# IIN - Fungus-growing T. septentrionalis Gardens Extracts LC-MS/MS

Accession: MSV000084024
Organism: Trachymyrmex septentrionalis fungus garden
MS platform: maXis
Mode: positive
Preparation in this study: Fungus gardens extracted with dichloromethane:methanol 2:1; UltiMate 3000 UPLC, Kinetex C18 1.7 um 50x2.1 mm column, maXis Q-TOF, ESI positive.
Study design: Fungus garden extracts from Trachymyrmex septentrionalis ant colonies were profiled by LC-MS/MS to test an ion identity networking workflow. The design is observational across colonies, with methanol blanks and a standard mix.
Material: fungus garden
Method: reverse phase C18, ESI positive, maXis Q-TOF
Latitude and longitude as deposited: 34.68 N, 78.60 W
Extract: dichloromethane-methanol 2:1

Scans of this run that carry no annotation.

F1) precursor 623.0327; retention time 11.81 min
540.006: 1.00
623.032: 0.66
558.020: 0.26
477.988: 0.26
287.945: 0.20
393.975: 0.18
541.030: 0.15
475.988: 0.13
289.943: 0.13
413.977: 0.11
312.268: 0.10
291.935: 0.10
329.962: 0.09
125.988: 0.09

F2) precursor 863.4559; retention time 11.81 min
727.485: 1.00
728.497: 0.52
729.504: 0.18
861.503: 0.14
726.497: 0.13
321.253: 0.12
860.948: 0.11
727.387: 0.11
730.477: 0.10
793.581: 0.10
725.473: 0.10
797.527: 0.09
240.047: 0.08
198.978: 0.08

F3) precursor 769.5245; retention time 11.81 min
727.474: 1.00
728.480: 0.48
729.486: 0.12
587.325: 0.07
730.478: 0.05
726.467: 0.04
728.608: 0.04
707.510: 0.04
405.125: 0.04
353.202: 0.03
588.323: 0.03
706.505: 0.03
581.351: 0.02
767.462: 0.02

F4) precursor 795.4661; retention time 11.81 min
727.473: 1.00
728.474: 0.41
793.554: 0.39
305.090: 0.21
793.490: 0.20
105.070: 0.18
505.009: 0.14
725.244: 0.14
734.998: 0.14
730.459: 0.14
251.034: 0.13
476.363: 0.11
659.272: 0.11
706.493: 0.11

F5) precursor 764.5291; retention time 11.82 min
727.478: 1.00
705.491: 0.38
579.357: 0.28
706.502: 0.23
327.073: 0.13
453.215: 0.12
580.395: 0.12
707.523: 0.11
725.466: 0.11
503.308: 0.09
726.468: 0.08
604.443: 0.08
725.393: 0.08
761.583: 0.08

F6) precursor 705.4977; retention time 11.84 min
453.218: 1.00
579.358: 0.73
705.488: 0.58
580.373: 0.51
327.085: 0.33
328.079: 0.24
145.015: 0.17
565.361: 0.17
373.084: 0.17
594.380: 0.15
473.218: 0.15
163.020: 0.14
245.116: 0.14
117.103: 0.14

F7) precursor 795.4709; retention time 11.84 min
727.472: 1.00
728.485: 0.73
793.523: 0.32
705.502: 0.24
183.179: 0.22
591.354: 0.21
105.068: 0.19
729.481: 0.18
195.006: 0.18
280.084: 0.18
792.071: 0.17
657.480: 0.15
768.506: 0.15
365.226: 0.14

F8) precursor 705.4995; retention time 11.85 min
579.352: 1.00
705.501: 0.73
453.221: 0.62
327.080: 0.45
580.358: 0.30
581.343: 0.26
279.166: 0.16
585.484: 0.16
187.148: 0.15
681.483: 0.15
483.654: 0.14
593.370: 0.13
117.990: 0.13
680.808: 0.13

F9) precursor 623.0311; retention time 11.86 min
540.007: 1.00
623.038: 0.88
478.001: 0.30
558.021: 0.27
455.978: 0.27
373.960: 0.15
247.127: 0.15
192.974: 0.14
248.987: 0.14
620.380: 0.13
291.942: 0.13
620.471: 0.13
274.943: 0.11
183.954: 0.11

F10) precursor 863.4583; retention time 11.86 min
727.490: 1.00
728.486: 0.38
688.995: 0.08
158.977: 0.07
859.082: 0.07
705.512: 0.07
179.162: 0.07
729.501: 0.07
727.162: 0.05
727.362: 0.05
439.294: 0.05
759.976: 0.05
747.557: 0.05
779.942: 0.05

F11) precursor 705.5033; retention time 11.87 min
327.083: 1.00
579.357: 0.93
453.222: 0.92
580.367: 0.52
680.792: 0.29
702.540: 0.19
440.200: 0.19
702.576: 0.19
454.231: 0.17
131.109: 0.16
703.527: 0.15
319.227: 0.15
565.339: 0.15
329.096: 0.14

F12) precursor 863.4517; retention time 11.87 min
727.480: 1.00
728.483: 0.36
861.879: 0.16
729.492: 0.10
205.961: 0.08
860.624: 0.08
725.514: 0.07
553.990: 0.06
592.025: 0.06
333.133: 0.06
176.088: 0.06
754.002: 0.06
361.166: 0.06
594.393: 0.06

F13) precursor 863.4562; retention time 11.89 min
727.478: 1.00
728.476: 0.59
729.495: 0.17
861.522: 0.08
232.107: 0.07
801.041: 0.07
158.098: 0.06
163.100: 0.06
647.253: 0.06
729.389: 0.05
860.581: 0.05
382.970: 0.05
782.002: 0.05
449.204: 0.05

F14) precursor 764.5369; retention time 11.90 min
727.476: 1.00
705.497: 0.42
706.504: 0.26
579.357: 0.19
453.219: 0.11
725.462: 0.09
327.080: 0.07
707.514: 0.05
706.582: 0.05
580.050: 0.04
708.491: 0.04
743.590: 0.04
580.361: 0.04
581.362: 0.04

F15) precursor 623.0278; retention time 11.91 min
540.003: 1.00
623.027: 0.50
558.015: 0.26
455.978: 0.25
415.979: 0.21
413.973: 0.21
393.976: 0.19
477.993: 0.19
351.966: 0.16
373.965: 0.14
541.017: 0.12
331.959: 0.11
333.961: 0.10
475.995: 0.09

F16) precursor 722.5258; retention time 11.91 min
705.493: 1.00
453.209: 0.68
579.365: 0.50
706.481: 0.43
579.321: 0.24
580.375: 0.23
580.348: 0.21
218.816: 0.16
185.084: 0.15
719.501: 0.15
705.744: 0.14
719.450: 0.14
625.501: 0.13
561.345: 0.13

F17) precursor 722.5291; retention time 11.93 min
705.501: 1.00
579.365: 0.80
453.219: 0.65
580.354: 0.51
706.501: 0.47
327.077: 0.43
454.232: 0.22
641.374: 0.21
177.118: 0.20
690.540: 0.19
124.050: 0.18
146.988: 0.17
391.372: 0.17
720.451: 0.15

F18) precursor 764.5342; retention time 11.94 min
727.485: 1.00
705.505: 0.51
579.360: 0.34
706.502: 0.27
327.078: 0.09
453.225: 0.09
454.219: 0.08
580.362: 0.07
707.514: 0.05
764.533: 0.04
708.510: 0.04
719.502: 0.04
657.940: 0.03
761.627: 0.03

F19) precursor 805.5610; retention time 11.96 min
101.071: 1.00
98.100: 0.15
716.851: 0.13
594.362: 0.11
803.674: 0.11
621.467: 0.11
739.487: 0.10
803.277: 0.10
310.123: 0.10
745.486: 0.10
774.584: 0.10
705.387: 0.09
573.504: 0.08
735.458: 0.08

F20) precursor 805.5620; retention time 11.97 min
101.072: 1.00
745.393: 0.18
102.083: 0.18
286.969: 0.13
98.066: 0.12
177.167: 0.12
198.973: 0.11
102.125: 0.11
161.133: 0.11
720.438: 0.11
379.227: 0.10
717.366: 0.10
803.232: 0.10
407.290: 0.09

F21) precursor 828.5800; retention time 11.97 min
124.089: 1.00
125.084: 0.25
706.491: 0.13
705.511: 0.13
825.789: 0.10
579.400: 0.10
123.094: 0.10
467.124: 0.09
825.298: 0.08
703.490: 0.07
331.195: 0.07
545.477: 0.07
711.554: 0.07
759.407: 0.07

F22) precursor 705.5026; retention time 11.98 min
705.504: 1.00
579.365: 0.84
453.217: 0.75
327.080: 0.59
580.363: 0.34
593.387: 0.17
454.221: 0.17
581.381: 0.11
565.346: 0.10
328.077: 0.09
578.351: 0.08
102.050: 0.08
522.279: 0.07
251.050: 0.07

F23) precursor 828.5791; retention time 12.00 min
124.089: 1.00
125.083: 0.22
123.089: 0.12
193.031: 0.11
201.106: 0.11
233.076: 0.10
705.502: 0.10
426.989: 0.09
728.523: 0.08
706.480: 0.08
563.297: 0.08
572.047: 0.07
579.340: 0.07
706.443: 0.06

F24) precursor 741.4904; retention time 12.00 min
741.493: 1.00
361.111: 0.18
468.289: 0.17
371.691: 0.17
524.999: 0.15
662.449: 0.14
676.521: 0.14
243.133: 0.13
313.055: 0.13
739.470: 0.13
349.192: 0.13
739.607: 0.12
680.392: 0.12
175.954: 0.11

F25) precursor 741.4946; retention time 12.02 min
741.495: 1.00
505.314: 0.15
700.493: 0.14
250.043: 0.14
115.964: 0.14
409.267: 0.13
507.429: 0.12
182.152: 0.10
125.082: 0.09
301.063: 0.08
739.422: 0.08
739.542: 0.08
739.487: 0.06
564.496: 0.06

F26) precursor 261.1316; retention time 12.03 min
261.132: 1.00
149.108: 0.16
136.094: 0.14
190.888: 0.14
233.907: 0.11
240.857: 0.08
202.869: 0.08
217.112: 0.04

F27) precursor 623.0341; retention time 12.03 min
540.005: 1.00
623.033: 0.70
415.969: 0.28
455.974: 0.21
289.936: 0.17
558.020: 0.17
311.952: 0.16
620.370: 0.15
477.979: 0.14
559.030: 0.13
248.911: 0.13
457.977: 0.12
233.966: 0.11
393.973: 0.11

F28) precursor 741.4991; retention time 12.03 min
741.494: 1.00
738.654: 0.18
739.469: 0.13
683.442: 0.12
194.999: 0.11
189.172: 0.11
145.102: 0.09
170.088: 0.09
429.276: 0.08
369.349: 0.08
724.581: 0.08
386.346: 0.06
614.427: 0.06
738.461: 0.06

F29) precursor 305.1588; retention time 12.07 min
305.160: 1.00
249.110: 0.08
199.863: 0.05
303.147: 0.04

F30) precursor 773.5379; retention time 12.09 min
728.485: 1.00
729.488: 0.68
730.490: 0.26
727.485: 0.16
764.428: 0.12
762.419: 0.11
453.230: 0.10
195.006: 0.10
189.992: 0.09
228.207: 0.09
329.070: 0.09
620.396: 0.08
648.427: 0.08
667.414: 0.08

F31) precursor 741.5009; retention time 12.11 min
741.492: 1.00
575.062: 0.08
696.430: 0.08
739.478: 0.08
162.969: 0.07
226.078: 0.07
696.161: 0.07
504.487: 0.07
597.474: 0.06
721.534: 0.06
728.979: 0.06
738.490: 0.06
603.526: 0.05
461.211: 0.05

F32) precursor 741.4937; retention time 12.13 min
741.493: 1.00
107.086: 0.09
739.492: 0.09
184.077: 0.06
651.408: 0.05
218.085: 0.05
195.001: 0.05
321.121: 0.05
737.429: 0.05
707.444: 0.04
510.210: 0.04
518.944: 0.04
604.345: 0.04
709.561: 0.04

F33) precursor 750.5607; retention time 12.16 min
705.499: 1.00
706.496: 0.62
579.357: 0.58
453.217: 0.44
580.359: 0.22
707.503: 0.14
327.081: 0.13
454.220: 0.07
581.373: 0.06
341.036: 0.04
282.112: 0.04
195.110: 0.03
371.191: 0.03
712.758: 0.03

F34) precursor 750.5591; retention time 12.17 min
705.501: 1.00
579.354: 0.51
453.219: 0.32
706.497: 0.28
580.361: 0.23
454.226: 0.22
707.511: 0.08
589.506: 0.08
563.499: 0.07
327.084: 0.07
581.351: 0.06
423.156: 0.06
712.537: 0.05
713.438: 0.05

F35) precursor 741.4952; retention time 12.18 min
741.502: 1.00
239.239: 0.05
109.098: 0.05
739.492: 0.05
601.532: 0.05
705.807: 0.04
423.200: 0.04
411.117: 0.04
551.519: 0.04
508.318: 0.04
327.081: 0.04
738.507: 0.04
332.174: 0.04
739.619: 0.04

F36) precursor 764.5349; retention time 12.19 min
705.494: 1.00
727.478: 0.86
579.354: 0.72
706.494: 0.56
453.213: 0.31
707.499: 0.14
327.076: 0.11
251.049: 0.10
454.210: 0.10
580.367: 0.09
719.524: 0.09
579.438: 0.07
621.489: 0.06
706.430: 0.06

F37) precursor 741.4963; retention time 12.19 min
741.492: 1.00
739.474: 0.18
737.499: 0.15
217.112: 0.14
195.004: 0.12
604.536: 0.12
701.003: 0.11
575.509: 0.10
597.409: 0.10
120.954: 0.09
530.950: 0.09
457.223: 0.09
202.082: 0.09
154.953: 0.08

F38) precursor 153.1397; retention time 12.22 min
153.141: 1.00
122.086: 0.10
137.113: 0.09
96.082: 0.09
108.081: 0.09
124.965: 0.07
123.090: 0.04

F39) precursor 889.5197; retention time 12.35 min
563.500: 1.00
564.510: 0.36
251.239: 0.17
566.505: 0.17
289.181: 0.16
740.991: 0.13
470.186: 0.12
348.966: 0.11
120.955: 0.11
226.954: 0.10
233.227: 0.10
585.733: 0.10
637.254: 0.10
123.117: 0.10

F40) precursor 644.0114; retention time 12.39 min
644.010: 1.00
193.006: 0.11
254.149: 0.11
118.953: 0.09
439.384: 0.08
520.736: 0.08
385.259: 0.08
130.106: 0.08
445.691: 0.08
404.761: 0.07
552.074: 0.07
167.011: 0.07
356.103: 0.07
192.067: 0.07

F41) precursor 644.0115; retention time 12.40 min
644.014: 1.00
386.809: 0.22
562.257: 0.15
436.738: 0.12
116.073: 0.12
493.211: 0.12
459.735: 0.11
458.236: 0.11
602.502: 0.11
266.886: 0.11
365.003: 0.11
230.884: 0.10
427.931: 0.10
248.871: 0.09

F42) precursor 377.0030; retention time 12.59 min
115.958: 1.00
202.901: 0.41
133.969: 0.36
316.985: 0.29
332.876: 0.20
348.955: 0.19
192.864: 0.18
336.816: 0.18
355.867: 0.18
373.961: 0.18
265.862: 0.17
113.956: 0.16
353.973: 0.16
332.821: 0.16

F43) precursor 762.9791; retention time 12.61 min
677.968: 1.00
721.961: 0.73
540.012: 0.45
739.970: 0.44
602.028: 0.40
695.973: 0.38
678.971: 0.19
502.019: 0.12
722.958: 0.12
603.064: 0.11
538.017: 0.10
478.989: 0.10
392.797: 0.10
527.920: 0.10

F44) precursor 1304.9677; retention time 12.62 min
701.961: 1.00
703.959: 0.48
711.962: 0.46
702.971: 0.28
683.941: 0.24
1304.965: 0.24
622.031: 0.12
713.956: 0.12
701.849: 0.09
344.806: 0.08
705.972: 0.08
685.951: 0.06
1221.757: 0.05
704.956: 0.05

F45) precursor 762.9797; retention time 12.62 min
677.966: 1.00
721.947: 0.58
695.975: 0.56
739.968: 0.39
602.014: 0.32
678.960: 0.23
722.963: 0.23
540.000: 0.20
705.980: 0.18
740.959: 0.17
719.969: 0.11
541.017: 0.10
696.980: 0.10
391.984: 0.10

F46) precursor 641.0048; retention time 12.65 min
602.035: 1.00
214.919: 0.69
473.231: 0.60
557.173: 0.38
598.989: 0.37
528.288: 0.36
555.068: 0.35
587.741: 0.35
630.995: 0.35
314.803: 0.33
524.812: 0.33
545.325: 0.32
572.182: 0.30
615.615: 0.30

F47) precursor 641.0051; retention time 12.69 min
602.024: 1.00
491.710: 0.48
482.742: 0.43
578.279: 0.42
519.996: 0.41
388.979: 0.34
590.349: 0.34
350.016: 0.34
386.999: 0.33
474.802: 0.33
603.034: 0.33
230.887: 0.32
368.831: 0.30
561.658: 0.30

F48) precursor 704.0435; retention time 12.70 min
644.007: 1.00
582.009: 0.26
221.876: 0.21
583.019: 0.19
314.825: 0.16
352.787: 0.15
530.028: 0.15
565.007: 0.15
677.969: 0.15
645.013: 0.14
621.939: 0.13
679.930: 0.12
218.868: 0.12
587.693: 0.12

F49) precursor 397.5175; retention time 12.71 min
115.961: 1.00
133.972: 0.25
247.934: 0.24
287.968: 0.23
393.972: 0.22
277.972: 0.20
373.964: 0.18
333.005: 0.17
250.971: 0.16
298.972: 0.15
293.840: 0.15
395.967: 0.13
101.995: 0.13
204.973: 0.13

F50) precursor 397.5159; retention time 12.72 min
133.972: 1.00
115.960: 0.60
328.986: 0.22
338.986: 0.21
295.974: 0.18
337.982: 0.18
318.976: 0.16
297.966: 0.16
113.962: 0.16
308.978: 0.16
357.001: 0.14
115.982: 0.13
374.973: 0.13
317.982: 0.12

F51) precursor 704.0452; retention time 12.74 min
644.011: 1.00
622.019: 0.20
602.031: 0.16
581.662: 0.16
451.350: 0.13
230.830: 0.12
432.766: 0.12
232.889: 0.11
248.904: 0.09
644.996: 0.09
390.898: 0.09
611.343: 0.09
590.803: 0.08
428.651: 0.08

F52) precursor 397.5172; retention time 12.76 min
115.960: 1.00
133.973: 0.46
220.868: 0.21
286.973: 0.17
373.971: 0.17
348.997: 0.15
113.962: 0.14
151.982: 0.14
318.997: 0.13
131.977: 0.12
306.992: 0.12
287.877: 0.11
316.975: 0.10
222.903: 0.10

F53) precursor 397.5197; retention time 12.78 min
115.961: 1.00
133.971: 0.40
328.984: 0.21
318.982: 0.16
317.984: 0.15
296.978: 0.14
173.939: 0.13
358.109: 0.13
311.952: 0.13
246.966: 0.13
338.989: 0.12
378.978: 0.11
309.936: 0.11
316.994: 0.11

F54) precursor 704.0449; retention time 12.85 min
644.000: 1.00
602.034: 0.34
149.946: 0.29
645.007: 0.21
373.910: 0.15
647.015: 0.15
497.790: 0.14
401.790: 0.12
695.947: 0.12
622.047: 0.12
565.151: 0.12
690.487: 0.11
613.660: 0.11
549.048: 0.11

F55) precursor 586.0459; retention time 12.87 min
558.017: 1.00
475.995: 0.27
559.005: 0.16
352.899: 0.15
290.931: 0.14
288.935: 0.12
293.000: 0.09
479.694: 0.09
245.936: 0.09
476.061: 0.09
483.147: 0.09
295.197: 0.08
496.008: 0.08
310.928: 0.08

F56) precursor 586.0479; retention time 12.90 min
558.016: 1.00
455.992: 0.26
586.051: 0.22
400.723: 0.18
290.928: 0.16
246.865: 0.16
288.933: 0.14
223.933: 0.14
408.951: 0.14
335.199: 0.12
125.990: 0.12
508.989: 0.11
475.959: 0.11
331.218: 0.11

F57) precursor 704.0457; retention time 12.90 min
644.009: 1.00
622.063: 0.25
556.165: 0.21
602.030: 0.21
685.958: 0.16
464.978: 0.16
384.011: 0.15
203.140: 0.15
622.029: 0.14
500.071: 0.14
403.856: 0.14
333.999: 0.13
686.958: 0.12
526.727: 0.12

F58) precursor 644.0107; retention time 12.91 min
644.016: 1.00
602.027: 0.31
639.982: 0.17
396.972: 0.15
188.131: 0.14
310.993: 0.13
619.965: 0.13
168.997: 0.13
191.967: 0.12
476.004: 0.10
582.016: 0.10
393.963: 0.09
309.962: 0.09
378.732: 0.09

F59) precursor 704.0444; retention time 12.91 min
644.016: 1.00
645.022: 0.14
357.223: 0.12
599.946: 0.11
558.668: 0.11
168.033: 0.10
378.006: 0.09
555.971: 0.08
657.978: 0.08
439.107: 0.08
490.006: 0.08
601.968: 0.08
612.747: 0.07
602.054: 0.07

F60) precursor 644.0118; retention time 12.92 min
644.009: 1.00
602.023: 0.51
462.017: 0.13
214.913: 0.13
603.021: 0.13
300.962: 0.12
371.996: 0.12
323.933: 0.10
423.691: 0.10
540.001: 0.10
604.024: 0.10
392.903: 0.10
479.989: 0.09
583.023: 0.08

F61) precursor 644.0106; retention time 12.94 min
602.020: 1.00
622.043: 0.33
318.984: 0.22
506.831: 0.22
540.004: 0.22
562.003: 0.22
308.757: 0.21
299.990: 0.21
545.062: 0.20
314.867: 0.20
541.937: 0.19
458.864: 0.18
373.971: 0.18
599.968: 0.17

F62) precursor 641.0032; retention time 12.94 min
602.018: 1.00
321.996: 0.31
602.070: 0.28
246.852: 0.21
603.025: 0.19
573.171: 0.19
462.964: 0.15
371.011: 0.15
562.000: 0.14
582.030: 0.14
282.888: 0.14
354.919: 0.13
602.984: 0.13
400.842: 0.12

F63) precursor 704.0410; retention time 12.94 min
644.017: 1.00
645.013: 0.50
602.058: 0.20
622.030: 0.19
310.953: 0.18
678.071: 0.18
474.016: 0.18
347.990: 0.14
602.016: 0.14
360.840: 0.14
659.921: 0.14
608.625: 0.13
584.505: 0.12
685.984: 0.12

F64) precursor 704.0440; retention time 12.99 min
644.011: 1.00
602.026: 0.20
499.929: 0.16
168.003: 0.15
685.978: 0.15
393.986: 0.15
622.025: 0.15
281.958: 0.14
372.079: 0.14
393.011: 0.14
487.855: 0.13
577.630: 0.13
540.972: 0.13
589.683: 0.13

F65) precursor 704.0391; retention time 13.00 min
644.016: 1.00
645.023: 0.33
622.019: 0.19
602.022: 0.15
211.154: 0.14
478.775: 0.12
603.006: 0.11
288.921: 0.10
361.007: 0.10
540.006: 0.10
462.722: 0.10
431.797: 0.09
685.979: 0.09
434.658: 0.09

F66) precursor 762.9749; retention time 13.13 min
677.965: 1.00
695.976: 0.64
721.957: 0.57
602.018: 0.44
622.022: 0.30
739.961: 0.30
603.018: 0.27
675.957: 0.26
540.014: 0.25
637.948: 0.18
696.970: 0.14
678.959: 0.13
520.005: 0.12
693.964: 0.11

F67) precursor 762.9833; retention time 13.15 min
677.959: 1.00
721.948: 0.96
695.975: 0.64
739.963: 0.62
602.010: 0.54
722.957: 0.34
540.009: 0.28
502.009: 0.24
678.963: 0.19
696.968: 0.18
705.978: 0.17
657.953: 0.17
564.021: 0.16
622.016: 0.15

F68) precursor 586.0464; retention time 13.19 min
558.019: 1.00
476.000: 0.31
455.996: 0.20
125.989: 0.18
586.041: 0.18
494.032: 0.14
311.951: 0.14
355.936: 0.14
336.034: 0.12
557.970: 0.11
433.084: 0.10
394.978: 0.10
478.003: 0.10
425.726: 0.09

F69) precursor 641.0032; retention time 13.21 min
602.016: 1.00
641.003: 0.48
291.002: 0.21
604.010: 0.19
603.022: 0.19
601.966: 0.17
331.966: 0.16
253.941: 0.15
208.967: 0.15
532.212: 0.13
385.961: 0.12
474.671: 0.12
538.024: 0.12
373.956: 0.12

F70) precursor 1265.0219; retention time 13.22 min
644.008: 1.00
558.037: 0.14
645.000: 0.14
621.992: 0.14
622.090: 0.12
1136.474: 0.10
576.952: 0.10
627.494: 0.09
623.031: 0.09
911.876: 0.09
645.077: 0.08
876.595: 0.08
274.938: 0.07
537.778: 0.07

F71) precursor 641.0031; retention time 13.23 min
602.017: 1.00
603.035: 0.27
377.214: 0.26
539.994: 0.25
602.071: 0.23
244.942: 0.21
467.809: 0.21
518.001: 0.19
253.035: 0.17
324.891: 0.17
561.257: 0.15
639.011: 0.14
617.853: 0.13
601.946: 0.11

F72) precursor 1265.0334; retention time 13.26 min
644.008: 1.00
622.020: 0.28
645.038: 0.27
587.739: 0.14
643.955: 0.14
952.870: 0.13
1175.671: 0.11
599.734: 0.11
697.439: 0.09
1011.575: 0.09
956.861: 0.08
1050.461: 0.08
1066.429: 0.08
621.029: 0.08

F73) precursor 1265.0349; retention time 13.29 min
644.017: 1.00
645.032: 0.17
622.015: 0.15
367.313: 0.15
679.951: 0.12
793.411: 0.12
1036.819: 0.10
426.737: 0.09
695.964: 0.08
815.601: 0.08
906.804: 0.08
1089.035: 0.07
643.942: 0.07
528.758: 0.07

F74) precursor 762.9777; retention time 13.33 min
677.969: 1.00
695.971: 0.56
721.951: 0.50
602.003: 0.47
540.002: 0.30
739.962: 0.26
477.990: 0.24
603.013: 0.23
678.967: 0.18
675.932: 0.16
697.972: 0.15
712.940: 0.15
635.935: 0.14
690.965: 0.13

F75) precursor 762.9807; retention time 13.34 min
677.963: 1.00
721.962: 0.50
695.987: 0.44
602.023: 0.33
540.018: 0.14
739.959: 0.12
737.989: 0.11
677.764: 0.11
373.267: 0.09
502.011: 0.09
140.048: 0.09
740.948: 0.09
502.044: 0.09
517.894: 0.08

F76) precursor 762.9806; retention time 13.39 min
677.964: 1.00
721.962: 0.67
602.016: 0.51
695.980: 0.40
695.956: 0.39
622.025: 0.38
540.004: 0.30
739.946: 0.28
603.027: 0.26
564.031: 0.25
740.971: 0.22
705.965: 0.22
696.976: 0.21
675.963: 0.20

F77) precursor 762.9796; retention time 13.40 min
677.958: 1.00
721.942: 0.70
602.023: 0.51
695.979: 0.37
739.967: 0.22
693.976: 0.17
393.973: 0.17
540.021: 0.16
517.997: 0.15
268.986: 0.14
678.975: 0.14
540.910: 0.13
443.888: 0.13
520.364: 0.12

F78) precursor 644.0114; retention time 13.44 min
602.021: 1.00
644.017: 0.86
640.983: 0.22
603.027: 0.21
582.008: 0.18
170.969: 0.17
515.695: 0.16
350.820: 0.16
546.097: 0.15
472.787: 0.14
499.002: 0.13
540.978: 0.13
446.843: 0.12
451.042: 0.12

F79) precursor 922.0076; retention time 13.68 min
922.010: 1.00
622.042: 0.33
711.915: 0.29
301.055: 0.20
585.117: 0.17
243.947: 0.16
644.000: 0.15
623.054: 0.15
179.036: 0.13
232.932: 0.13
397.905: 0.13
298.139: 0.13
602.031: 0.13
341.948: 0.12

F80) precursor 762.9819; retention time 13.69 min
677.963: 1.00
721.952: 0.72
602.027: 0.61
695.964: 0.40
678.969: 0.34
622.032: 0.31
677.885: 0.23
133.981: 0.22
739.966: 0.22
722.964: 0.21
603.044: 0.21
705.980: 0.19
644.004: 0.18
141.069: 0.18

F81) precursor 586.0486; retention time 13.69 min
558.012: 1.00
455.981: 0.19
413.986: 0.12
342.988: 0.12
495.995: 0.11
559.016: 0.10
248.991: 0.10
433.982: 0.10
540.015: 0.09
329.062: 0.09
430.819: 0.07
527.837: 0.07
390.930: 0.07
272.947: 0.07

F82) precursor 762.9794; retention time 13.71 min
677.961: 1.00
602.021: 0.58
721.959: 0.41
739.974: 0.40
695.986: 0.36
455.981: 0.22
678.964: 0.22
735.974: 0.21
564.023: 0.19
538.038: 0.17
693.963: 0.17
527.906: 0.17
719.951: 0.15
624.082: 0.15

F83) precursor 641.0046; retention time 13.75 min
602.021: 1.00
630.981: 0.18
328.668: 0.14
605.024: 0.13
641.009: 0.13
518.005: 0.12
547.595: 0.11
562.024: 0.10
622.646: 0.09
385.029: 0.08
338.964: 0.07
476.787: 0.07
541.000: 0.07
603.049: 0.07

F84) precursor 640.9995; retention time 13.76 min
602.017: 1.00
641.005: 0.78
603.017: 0.48
582.023: 0.20
435.979: 0.20
280.981: 0.15
506.694: 0.13
459.982: 0.13
602.108: 0.13
602.073: 0.12
477.978: 0.12
541.025: 0.12
540.001: 0.11
220.938: 0.11

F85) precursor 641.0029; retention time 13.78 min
602.025: 1.00
603.024: 0.22
601.982: 0.15
460.138: 0.13
637.969: 0.12
423.857: 0.11
368.083: 0.11
598.069: 0.10
564.613: 0.10
465.528: 0.09
540.035: 0.08
539.024: 0.08
125.991: 0.08
538.020: 0.08

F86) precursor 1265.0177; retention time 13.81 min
644.009: 1.00
644.053: 0.34
645.032: 0.21
643.904: 0.13
622.040: 0.12
762.095: 0.10
603.628: 0.09
347.716: 0.09
551.704: 0.08
647.036: 0.08
629.739: 0.08
575.729: 0.08
1023.390: 0.08
903.224: 0.05

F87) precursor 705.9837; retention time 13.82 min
602.026: 1.00
644.007: 0.67
685.990: 0.45
645.032: 0.34
427.934: 0.18
582.014: 0.18
331.007: 0.14
562.019: 0.14
603.052: 0.13
606.198: 0.13
415.965: 0.12
659.968: 0.12
622.038: 0.11
627.883: 0.11

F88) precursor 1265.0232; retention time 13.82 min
644.005: 1.00
644.996: 0.15
513.871: 0.13
936.816: 0.11
580.757: 0.08
596.534: 0.08
971.500: 0.07
329.244: 0.07
662.999: 0.07
1006.836: 0.07
1061.151: 0.06
545.055: 0.06
677.775: 0.05
836.171: 0.05

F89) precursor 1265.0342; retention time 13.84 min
644.009: 1.00
645.000: 0.23
293.230: 0.15
1067.187: 0.13
267.105: 0.12
839.123: 0.11
562.738: 0.11
744.735: 0.11
354.903: 0.11
1141.950: 0.10
1112.707: 0.10
644.163: 0.09
641.202: 0.09
901.008: 0.09

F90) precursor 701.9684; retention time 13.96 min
644.013: 1.00
645.013: 0.31
622.045: 0.21
602.027: 0.17
581.972: 0.11
439.161: 0.11
685.970: 0.11
634.970: 0.10
186.030: 0.09
330.948: 0.09
378.950: 0.09
389.118: 0.09
680.003: 0.08
639.978: 0.08

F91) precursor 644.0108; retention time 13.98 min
644.011: 1.00
602.020: 0.43
582.021: 0.23
562.007: 0.17
537.986: 0.14
620.017: 0.13
462.775: 0.11
516.939: 0.10
455.953: 0.09
227.975: 0.09
454.183: 0.09
517.044: 0.09
346.751: 0.09
269.923: 0.08

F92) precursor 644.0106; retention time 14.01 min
644.012: 1.00
602.022: 0.90
603.034: 0.20
538.026: 0.17
120.990: 0.17
542.009: 0.16
582.028: 0.16
531.963: 0.14
262.942: 0.14
456.013: 0.13
540.014: 0.13
350.949: 0.12
430.050: 0.10
560.997: 0.10
